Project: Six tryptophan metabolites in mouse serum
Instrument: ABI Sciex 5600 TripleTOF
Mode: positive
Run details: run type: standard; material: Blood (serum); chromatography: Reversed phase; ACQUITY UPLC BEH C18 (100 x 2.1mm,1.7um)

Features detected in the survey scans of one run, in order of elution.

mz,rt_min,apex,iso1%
177.948,1.23,1.4e2,-
172.977,1.23,1.3e2,-
489.304,1.23,1.3e2,-
146.996,1.27,5.6e2,-
263.935,1.27,3.2e2,-
168.917,1.27,1.8e2,-
245.968,1.31,1.4e3,-
225.010,1.31,1.2e3,-
62.990,1.31,1.2e3,-
162.973,1.31,1.1e3,-
144.987,1.31,1.0e3,-
137.002,1.31,1.0e3,-
167.953,1.31,9.6e2,11
97.994,1.31,7.3e2,-
65.993,1.31,5.1e2,-
105.981,1.31,5.0e2,-
62.018,1.31,3.2e2,-
145.986,1.31,2.9e2,-
340.872,1.31,2.4e2,-
134.920,1.31,2.2e2,-
90.483,1.31,1.8e2,-
129.514,1.31,1.7e2,-
319.001,1.31,1.5e2,-
58.988,1.31,1.4e2,-
297.911,1.31,1.4e2,-
299.902,1.31,1.3e2,-
295.874,1.31,1.2e2,-
370.941,1.31,1.1e2,-
255.963,1.31,1.1e2,-
283.897,1.31,7.1e1,-
138.999,1.31,6.3e1,-
51.476,1.31,5.4e1,-
180.945,1.35,3.0e2,-
299.962,1.35,1.2e2,-
245.932,1.35,1.2e2,-
323.946,1.35,1.1e2,-
331.850,1.35,8.9e1,-
213.916,1.35,6.2e1,-
50.972,1.35,5.5e1,-
134.956,1.39,6.5e2,-
78.778,1.39,5.3e2,-
248.928,1.39,3.2e2,-
193.953,1.39,2.7e2,-
291.930,1.39,2.5e2,-
376.891,1.39,2.0e2,-
148.993,1.39,1.5e2,-
254.965,1.39,1.3e2,-
147.996,1.39,1.2e2,-
220.936,1.39,1.2e2,-
175.949,1.39,1.0e2,-
398.830,1.39,9.2e1,-
281.936,1.39,9.0e1,-
217.013,1.39,8.0e1,-
314.932,1.39,7.5e1,-
118.924,1.39,7.4e1,-
250.928,1.39,7.3e1,-
98.469,1.39,6.7e1,-
132.961,1.39,5.8e1,-
289.125,1.39,5.5e1,-
301.958,1.43,1.2e3,-
223.944,1.43,9.3e2,-
186.956,1.43,7.0e2,-
308.902,1.43,5.9e2,-
133.948,1.43,5.8e2,-
302.961,1.43,5.2e2,-
227.007,1.43,4.5e2,-
157.035,1.43,3.9e2,-
226.011,1.43,3.6e2,-
313.145,1.43,3.6e2,-
351.941,1.43,3.3e2,-
64.999,1.43,2.6e2,-
213.963,1.43,2.6e2,-
324.880,1.43,1.9e2,-
82.020,1.43,1.8e2,-
269.967,1.43,1.8e2,-
330.843,1.43,1.5e2,-
182.942,1.43,1.5e2,-
241.252,1.43,1.3e2,-
81.002,1.43,9.8e1,-
114.985,1.43,8.7e1,-
179.017,1.47,2.5e2,-
273.927,1.47,2.2e2,-
179.948,1.47,1.8e2,-
164.970,1.47,1.2e2,-
221.949,1.47,9.9e1,-
333.849,1.47,8.2e1,-
162.951,1.47,6.7e1,-
125.095,1.47,3.7e1,-
445.117,1.59,2.1e2,-
467.322,1.59,1.2e2,-
191.939,1.59,1.2e2,-
157.967,1.59,1.2e2,-
393.296,1.59,1.2e2,-
369.196,1.59,1.1e2,-
279.180,1.59,1.0e2,-
110.008,1.63,6.9e2,-
84.959,1.63,5.0e2,-
176.985,1.63,2.4e2,-
167.917,1.63,1.8e2,-
293.194,1.63,1.6e2,-
